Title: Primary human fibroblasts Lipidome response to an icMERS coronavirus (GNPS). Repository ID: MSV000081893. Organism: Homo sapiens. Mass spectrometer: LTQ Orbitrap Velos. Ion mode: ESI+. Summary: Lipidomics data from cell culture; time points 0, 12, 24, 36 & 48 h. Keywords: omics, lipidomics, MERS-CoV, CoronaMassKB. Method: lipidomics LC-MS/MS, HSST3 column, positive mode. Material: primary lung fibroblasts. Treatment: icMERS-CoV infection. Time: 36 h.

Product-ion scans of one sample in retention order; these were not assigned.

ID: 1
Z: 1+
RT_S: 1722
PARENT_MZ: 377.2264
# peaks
359.277 / 100
247.099 / 27
261.169 / 20
341.280 / 20
360.300 / 17
319.299 / 14
265.208 / 14
233.153 / 14
251.084 / 11
317.206 / 10
113.129 / 9
227.078 / 9
349.086 / 8
279.279 / 7
333.237 / 7
169.038 / 7
156.164 / 6
304.996 / 6
335.272 / 6
123.092 / 6
332.222 / 6
195.108 / 6
219.067 / 5
152.989 / 5
331.245 / 5
209.245 / 5
307.272 / 5
291.345 / 5
149.025 / 5
249.189 / 5
201.072 / 4
267.043 / 4
263.195 / 4
303.219 / 4
345.306 / 4
368.295 / 4

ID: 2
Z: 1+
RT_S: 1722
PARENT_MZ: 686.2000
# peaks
361.025 / 100
359.027 / 100
357.067 / 59
149.044 / 54
360.027 / 53
355.068 / 51
431.085 / 50
343.014 / 50
221.083 / 43
341.016 / 40
225.042 / 38
356.068 / 30
239.094 / 30
342.017 / 27
285.009 / 24
299.061 / 23
429.087 / 21
227.038 / 18
402.980 / 15
430.089 / 14
400.986 / 13
167.054 / 13
287.006 / 12
476.997 / 12
286.009 / 12
223.077 / 11
281.051 / 10
222.084 / 10
420.993 / 10
226.041 / 9
241.090 / 9
151.041 / 8
240.093 / 6
301.058 / 6
255.229 / 5
106.889 / 5

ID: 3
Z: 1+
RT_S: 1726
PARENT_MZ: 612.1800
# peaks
357.066 / 100
355.069 / 66
356.069 / 39
221.084 / 28
285.009 / 26
149.044 / 22
287.006 / 20
299.061 / 19
239.094 / 19
301.058 / 16
402.982 / 13
223.080 / 12
286.009 / 12
417.033 / 11
420.992 / 10
222.084 / 8
281.051 / 8
300.061 / 8
283.047 / 8
241.090 / 7
167.055 / 5
346.974 / 5
415.037 / 5
151.041 / 4
282.050 / 4
240.095 / 4
400.985 / 4
491.052 / 4
418.994 / 3
416.033 / 3
401.984 / 3
344.972 / 3
133.085 / 2
345.975 / 2
419.996 / 2
225.042 / 2

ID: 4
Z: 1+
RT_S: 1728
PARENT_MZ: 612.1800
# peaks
357.093 / 100
355.108 / 56
356.102 / 37
595.503 / 21
579.236 / 11
594.658 / 9
373.131 / 6
283.062 / 5
371.098 / 5
221.116 / 4
372.186 / 4
281.057 / 4
552.634 / 3
593.574 / 2

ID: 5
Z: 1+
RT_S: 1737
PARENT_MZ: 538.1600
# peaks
301.058 / 100
299.061 / 94
149.044 / 85
417.033 / 63
283.047 / 59
281.050 / 51
300.061 / 42
346.973 / 37
167.055 / 27
151.041 / 24
282.050 / 24
361.025 / 20
223.064 / 14
150.043 / 13
344.974 / 13
343.015 / 12
416.035 / 11
345.974 / 10
415.035 / 10
221.083 / 10
359.025 / 9
328.962 / 9
169.051 / 7
239.094 / 6
360.027 / 6
225.046 / 6
225.052 / 6
222.084 / 4
241.091 / 4
168.054 / 4
341.017 / 4
357.066 / 3
147.065 / 3
342.016 / 3
227.035 / 2
224.064 / 2

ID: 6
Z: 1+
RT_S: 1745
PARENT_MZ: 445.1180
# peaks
359.027 / 100
341.016 / 51
149.044 / 34
311.294 / 22
225.042 / 9
167.055 / 9
223.061 / 5
324.987 / 5
300.106 / 5
418.308 / 4
123.117 / 4
165.064 / 4
202.765 / 3

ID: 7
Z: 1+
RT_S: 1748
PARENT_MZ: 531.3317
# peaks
513.550 / 100
471.325 / 33
514.228 / 30
473.283 / 29
522.580 / 23
495.215 / 16
496.227 / 15
443.331 / 12
446.244 / 12
357.298 / 11
371.299 / 11
485.433 / 10
487.316 / 10
399.229 / 9
453.660 / 9
385.417 / 7
469.207 / 7
457.380 / 7
401.372 / 7
475.429 / 7
493.201 / 7
168.805 / 7
437.388 / 7
455.302 / 6
397.921 / 6
447.040 / 6
486.399 / 6
239.128 / 6
414.251 / 5
383.271 / 5
516.018 / 5
311.257 / 5
411.233 / 5
301.138 / 5
372.149 / 5
439.340 / 5

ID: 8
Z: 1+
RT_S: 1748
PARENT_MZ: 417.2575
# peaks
361.155 / 100
305.092 / 28
319.108 / 13
363.169 / 8
263.047 / 6
346.973 / 6
307.107 / 6
123.041 / 4
375.171 / 3
211.092 / 3
95.085 / 3
208.105 / 3
373.211 / 3
309.241 / 3
399.327 / 3
305.880 / 3
106.891 / 2
293.741 / 2
227.109 / 2
403.880 / 2
216.750 / 2
409.016 / 2
192.918 / 2
100.878 / 2

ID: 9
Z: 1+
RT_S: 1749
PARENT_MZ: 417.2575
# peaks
361.129 / 100
399.311 / 97
400.320 / 33
329.178 / 19
375.347 / 18
357.217 / 16
362.180 / 15
381.412 / 14
333.189 / 12
343.227 / 10
363.262 / 8
355.129 / 8
371.265 / 8
401.016 / 8
319.164 / 7
255.196 / 7
196.985 / 7
285.232 / 7
229.172 / 6
297.021 / 6
359.286 / 6
219.195 / 6
311.314 / 6
213.222 / 5
287.218 / 5
364.120 / 5
382.327 / 5
345.344 / 5
325.203 / 5
289.293 / 5
376.091 / 5
373.247 / 4
305.153 / 4
235.203 / 4
323.220 / 4
342.146 / 4

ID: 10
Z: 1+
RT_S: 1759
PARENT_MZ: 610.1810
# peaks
355.068 / 100
285.009 / 28
221.083 / 24
299.061 / 21
239.094 / 17
149.044 / 15
281.050 / 13
400.983 / 10
415.035 / 10
418.994 / 7
167.055 / 5
344.975 / 4
266.998 / 3
225.042 / 2
489.054 / 2
373.080 / 2

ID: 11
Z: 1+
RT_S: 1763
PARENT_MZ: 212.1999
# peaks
194.202 / 100
152.134 / 54
153.177 / 47
86.102 / 40
111.105 / 14
196.086 / 11
166.197 / 10
178.193 / 9
122.052 / 8
114.044 / 5
181.951 / 4
177.193 / 4
150.189 / 4
179.192 / 3
187.041 / 2
87.071 / 2
102.935 / 2

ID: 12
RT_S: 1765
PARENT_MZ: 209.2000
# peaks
191.092 / 100
149.038 / 41
151.084 / 27
167.026 / 23
192.051 / 13
139.134 / 10
165.197 / 9
135.125 / 8
163.155 / 8
153.067 / 6
181.176 / 4
103.130 / 3
121.162 / 3
123.061 / 3
133.877 / 2

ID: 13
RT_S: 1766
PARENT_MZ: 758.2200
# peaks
184.073 / 100
299.061 / 57
281.050 / 31
359.027 / 31
415.035 / 28
149.044 / 25
355.069 / 25
221.083 / 18
341.016 / 17
429.087 / 15
225.042 / 13
239.094 / 11
503.104 / 7
167.055 / 6
344.975 / 4
475.003 / 4
285.009 / 3
295.101 / 2

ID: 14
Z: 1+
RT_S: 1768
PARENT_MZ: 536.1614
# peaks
299.061 / 100
281.050 / 59
149.044 / 49
415.035 / 46
344.975 / 21
359.027 / 16
167.055 / 15
223.063 / 10
221.083 / 10
341.017 / 8
239.094 / 8
326.964 / 5
225.042 / 3
503.106 / 3
147.065 / 3
355.069 / 2

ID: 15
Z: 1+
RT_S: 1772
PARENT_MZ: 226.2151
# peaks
167.165 / 100
166.184 / 47
208.150 / 35
140.954 / 22
209.206 / 16
150.195 / 15
184.096 / 9
168.192 / 8
180.186 / 5
194.169 / 4
190.182 / 3
114.140 / 3
181.117 / 3
148.114 / 3
139.030 / 2
122.998 / 2
192.161 / 2

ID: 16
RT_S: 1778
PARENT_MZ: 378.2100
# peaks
360.341 / 100
361.332 / 66
343.348 / 17
318.318 / 17
320.198 / 16
342.238 / 16
362.397 / 13
319.254 / 13
111.141 / 12
334.355 / 12
316.372 / 12
157.028 / 12
113.075 / 11
315.321 / 11
248.075 / 10
149.035 / 9
251.269 / 9
262.314 / 9
267.286 / 9
97.087 / 9
290.159 / 9
287.242 / 8
321.250 / 7
308.274 / 6
247.112 / 6
274.190 / 6
293.185 / 5
277.158 / 5
301.221 / 5
155.204 / 5
93.127 / 5
181.088 / 5
349.137 / 5
252.170 / 5
141.150 / 5
337.190 / 5

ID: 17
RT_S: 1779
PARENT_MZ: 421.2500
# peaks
403.357 / 100
155.087 / 27
361.217 / 24
404.271 / 22
363.333 / 13
375.291 / 10
291.293 / 10
386.375 / 8
379.337 / 8
385.403 / 8
267.252 / 7
319.244 / 7
362.221 / 7
235.204 / 7
331.300 / 7
393.472 / 7
347.328 / 7
325.361 / 6
333.237 / 6
317.227 / 6
394.327 / 6
209.205 / 6
377.286 / 6
376.133 / 6
343.261 / 5
309.308 / 5
380.238 / 5
193.240 / 5
223.129 / 4
367.279 / 4
283.220 / 4
265.256 / 4
344.250 / 3
337.066 / 3
387.265 / 3
191.185 / 3

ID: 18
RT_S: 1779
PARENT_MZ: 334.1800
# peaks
317.280 / 100
316.298 / 93
99.044 / 82
316.222 / 72
115.076 / 58
97.065 / 58
135.931 / 45
168.192 / 41
193.861 / 40
101.058 / 39

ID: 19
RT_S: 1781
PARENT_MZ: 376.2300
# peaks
99.043 / 100
106.893 / 54
281.073 / 52
319.672 / 52
150.033 / 52
205.981 / 50
198.900 / 44
132.135 / 44
246.759 / 44

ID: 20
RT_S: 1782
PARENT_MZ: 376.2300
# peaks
341.169 / 100
359.288 / 93
358.316 / 87
299.185 / 31
285.237 / 19
157.065 / 17
316.224 / 17
291.175 / 16
314.312 / 15
330.337 / 14
317.390 / 13
288.283 / 12
112.972 / 11
313.066 / 11
300.060 / 8
323.058 / 8
139.104 / 8
179.118 / 7
181.008 / 7
276.127 / 7
250.227 / 7
271.269 / 7
170.995 / 6
123.006 / 6
142.990 / 6
201.197 / 6
197.087 / 5
293.836 / 5
246.140 / 5
223.203 / 5
141.100 / 5
263.193 / 5
261.237 / 5
205.149 / 5
264.982 / 5
220.115 / 5

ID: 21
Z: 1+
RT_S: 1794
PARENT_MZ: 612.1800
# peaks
357.066 / 100
355.068 / 63
356.069 / 37
221.083 / 28
285.009 / 23
149.044 / 23
287.006 / 19
312.297 / 19
239.094 / 18
299.061 / 18
301.058 / 15
417.033 / 14
311.293 / 12
402.982 / 12
223.080 / 12
286.009 / 11
420.991 / 11
283.047 / 10
281.050 / 9
222.084 / 9
167.055 / 9
300.061 / 8
241.090 / 6
151.041 / 6
240.095 / 6
346.973 / 5
282.050 / 4
400.983 / 4
415.036 / 4
416.036 / 3
266.997 / 3
401.983 / 3
491.054 / 3
344.974 / 3
150.043 / 3
418.990 / 3

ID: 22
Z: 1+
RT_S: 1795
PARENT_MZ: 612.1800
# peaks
357.076 / 100
355.079 / 55
356.082 / 41
595.424 / 29
594.516 / 28
579.200 / 9
373.113 / 7
281.061 / 5
221.089 / 4
283.151 / 4
311.317 / 4
593.524 / 4
312.349 / 4
281.972 / 4
223.085 / 3
527.105 / 2
372.350 / 2

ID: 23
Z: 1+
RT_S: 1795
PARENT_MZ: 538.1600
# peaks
301.058 / 100
299.061 / 93
417.033 / 85
149.044 / 84
283.047 / 60
281.050 / 52
300.061 / 39
346.973 / 28
151.041 / 24
167.055 / 23
282.051 / 21
361.024 / 21
344.975 / 13
416.035 / 13
223.064 / 13
343.014 / 11
221.084 / 11
150.043 / 11
415.034 / 9
345.974 / 9
239.094 / 8
359.027 / 7
225.055 / 7
505.104 / 7
169.051 / 7
360.028 / 6
241.090 / 6
328.963 / 5
147.065 / 4
168.054 / 4
341.019 / 3
222.083 / 3
240.096 / 2
342.020 / 2

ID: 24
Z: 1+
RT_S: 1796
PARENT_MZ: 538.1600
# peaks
521.163 / 100
505.172 / 32
283.060 / 11
281.122 / 7
519.597 / 4
282.056 / 3
504.482 / 2

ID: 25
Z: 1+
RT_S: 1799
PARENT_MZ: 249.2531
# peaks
132.145 / 100
118.121 / 27
231.236 / 11
176.218 / 3
232.153 / 3

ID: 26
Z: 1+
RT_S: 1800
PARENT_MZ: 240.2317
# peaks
181.143 / 100
100.112 / 33
164.117 / 17
223.167 / 15
222.177 / 14
180.083 / 7
136.136 / 5
198.168 / 3
194.243 / 3
207.193 / 3
204.190 / 3
183.037 / 2
205.203 / 2
169.002 / 2

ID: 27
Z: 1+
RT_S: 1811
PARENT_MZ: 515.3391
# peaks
459.435 / 100
497.387 / 75
498.501 / 62
427.302 / 30
441.489 / 25
480.472 / 23
457.255 / 22
383.398 / 21
455.306 / 17
367.412 / 15
357.294 / 13
309.261 / 13
329.401 / 9
384.272 / 8
385.264 / 8
430.218 / 7
397.317 / 7
413.341 / 7
271.217 / 6
431.096 / 6
442.328 / 6
461.358 / 6
458.509 / 5
327.184 / 5
354.285 / 5
297.219 / 5
343.193 / 5
440.072 / 5
506.959 / 4
452.165 / 4
209.139 / 4
182.153 / 4
471.386 / 4
456.175 / 4
268.253 / 4
454.323 / 4

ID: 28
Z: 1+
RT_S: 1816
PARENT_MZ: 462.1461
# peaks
445.171 / 100
453.525 / 31
444.417 / 15
443.467 / 5
427.314 / 4
446.135 / 3
404.073 / 2

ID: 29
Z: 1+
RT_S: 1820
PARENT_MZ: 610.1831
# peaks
355.069 / 100
285.009 / 27
221.083 / 25
299.061 / 21
239.094 / 16
149.044 / 15
281.050 / 12
415.035 / 10
400.983 / 10
418.994 / 8
167.055 / 5
344.975 / 5
311.293 / 3
266.997 / 3
489.054 / 2
373.079 / 2
225.042 / 2

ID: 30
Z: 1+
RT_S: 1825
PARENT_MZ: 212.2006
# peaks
194.202 / 100
141.116 / 57
155.199 / 19
152.100 / 16
167.978 / 13
122.154 / 11
176.117 / 10
127.105 / 8
164.159 / 8
142.152 / 7
167.087 / 6
108.020 / 4
150.193 / 4
212.201 / 3
196.189 / 3
151.170 / 3
85.115 / 3
115.031 / 2

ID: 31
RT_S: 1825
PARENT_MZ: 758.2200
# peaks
184.073 / 100
299.061 / 49
359.027 / 27
415.035 / 27
281.050 / 27
355.069 / 23
149.044 / 23
429.087 / 16
221.083 / 14
341.017 / 14
225.042 / 11
239.094 / 9
503.104 / 6
167.055 / 5
344.975 / 4
295.102 / 3
285.009 / 3
475.000 / 3

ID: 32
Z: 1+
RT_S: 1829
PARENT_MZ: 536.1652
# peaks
299.061 / 100
281.050 / 58
149.044 / 49
415.035 / 45
344.975 / 21
359.027 / 16
167.055 / 15
221.083 / 10
223.063 / 10
341.017 / 7
239.094 / 7
326.964 / 4
225.042 / 3
503.106 / 3
147.065 / 3
355.068 / 2

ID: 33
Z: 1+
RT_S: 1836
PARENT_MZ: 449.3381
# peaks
431.377 / 100
432.327 / 32
433.246 / 27
413.419 / 24
389.367 / 22
391.338 / 15
361.218 / 10
335.284 / 9
109.068 / 7
375.336 / 6
403.454 / 6
414.289 / 6
329.289 / 6
369.231 / 4
343.173 / 4
365.242 / 4
308.726 / 4
317.046 / 4
291.236 / 4
410.970 / 4
181.154 / 4
404.409 / 4
129.013 / 4
330.351 / 4
393.383 / 3
283.213 / 3
307.265 / 3
349.252 / 3
405.358 / 3
346.869 / 3
366.063 / 3
390.207 / 3
440.317 / 3
303.260 / 3
277.262 / 3
249.282 / 3

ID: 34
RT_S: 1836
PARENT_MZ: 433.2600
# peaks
98.984 / 100
210.949 / 28
208.952 / 19
320.918 / 4
212.946 / 4
322.916 / 3

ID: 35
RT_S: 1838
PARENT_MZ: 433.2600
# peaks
320.979 / 100
322.960 / 67
415.363 / 51
416.399 / 24
319.013 / 13
210.964 / 10
375.360 / 8
208.989 / 8
323.860 / 8
322.126 / 7
345.211 / 6
389.284 / 4
343.153 / 4
373.218 / 4
291.276 / 3
211.795 / 3
307.299 / 3
391.351 / 3
263.169 / 3
387.425 / 3
98.912 / 3
261.228 / 3
417.284 / 2
167.156 / 2
313.249 / 2

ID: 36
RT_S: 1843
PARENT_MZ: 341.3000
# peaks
285.303 / 100
267.255 / 47
323.243 / 38
123.046 / 23
109.113 / 18
95.053 / 16
281.113 / 14
111.074 / 13
137.129 / 11
209.079 / 9
299.350 / 9
125.108 / 6
324.266 / 5
253.308 / 5
197.214 / 5
193.230 / 5
286.043 / 5
265.276 / 4
187.202 / 3
313.353 / 3
181.206 / 3
263.210 / 3
177.169 / 3
215.221 / 3
325.076 / 3
305.155 / 3
225.101 / 3
283.245 / 3
279.212 / 3
191.153 / 2
183.148 / 2
311.022 / 2
171.144 / 2
170.066 / 2

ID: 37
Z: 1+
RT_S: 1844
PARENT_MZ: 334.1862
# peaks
317.170 / 100
316.216 / 83
299.183 / 27
97.123 / 18
171.191 / 17
274.264 / 15
99.065 / 13
145.112 / 11
169.116 / 11
155.105 / 11
112.987 / 10
123.101 / 10
292.301 / 10
259.267 / 10
101.047 / 9
149.102 / 9
290.129 / 9
189.031 / 8
183.128 / 8
276.039 / 8
288.136 / 7
111.055 / 7
231.145 / 6
219.198 / 6
291.186 / 6
289.197 / 6
125.008 / 6
159.011 / 5
222.272 / 5
234.199 / 5
243.114 / 5
258.193 / 4
271.214 / 4
319.293 / 4
152.105 / 4
178.104 / 4

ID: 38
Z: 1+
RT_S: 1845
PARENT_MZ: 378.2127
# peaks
360.320 / 100
361.252 / 50
343.310 / 21
318.333 / 15
248.154 / 12
115.040 / 11
123.112 / 10
137.098 / 10
341.414 / 9
113.020 / 8
99.030 / 8
156.190 / 8
193.986 / 8
290.224 / 8
334.282 / 7
251.125 / 7
335.740 / 6
362.162 / 6
238.161 / 6
294.755 / 6
225.094 / 5
170.993 / 5
231.248 / 5
315.948 / 5
332.265 / 5
151.123 / 5
245.008 / 5
195.152 / 5
320.226 / 4
93.116 / 4
350.304 / 4
321.115 / 4
369.350 / 4
228.243 / 4
258.122 / 4
292.677 / 4

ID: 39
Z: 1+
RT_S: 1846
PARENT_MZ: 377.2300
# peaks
359.325 / 100
360.402 / 20
317.305 / 19
342.399 / 12
233.204 / 11
327.294 / 11
261.330 / 11
219.162 / 11
195.191 / 8
319.308 / 8
315.282 / 8
279.250 / 8
289.361 / 8
293.340 / 7
251.099 / 6
247.229 / 6
349.424 / 6
275.319 / 6
335.257 / 5
303.355 / 5
123.047 / 5
334.025 / 5
165.087 / 5
277.282 / 5
331.391 / 4
149.077 / 4
260.203 / 4
332.272 / 4
98.967 / 4
301.243 / 3
321.362 / 3
318.021 / 3
368.372 / 3
164.197 / 3
308.150 / 3
311.288 / 3

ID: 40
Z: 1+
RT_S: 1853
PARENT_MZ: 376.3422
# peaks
358.305 / 100
359.253 / 99
341.323 / 61
317.245 / 25
340.377 / 24
316.228 / 24
157.137 / 18
213.148 / 18
348.305 / 17
360.013 / 15
299.330 / 15
97.107 / 15
201.197 / 13
225.229 / 12
288.962 / 10
133.078 / 9
141.096 / 8
197.139 / 8
229.065 / 8
344.259 / 7
332.391 / 7
291.124 / 7
323.360 / 7
169.045 / 7
101.098 / 7
193.066 / 6
329.153 / 6
367.850 / 6
123.089 / 6
191.125 / 6
113.065 / 5
364.149 / 5
315.337 / 5
301.277 / 5
270.067 / 5
293.898 / 5
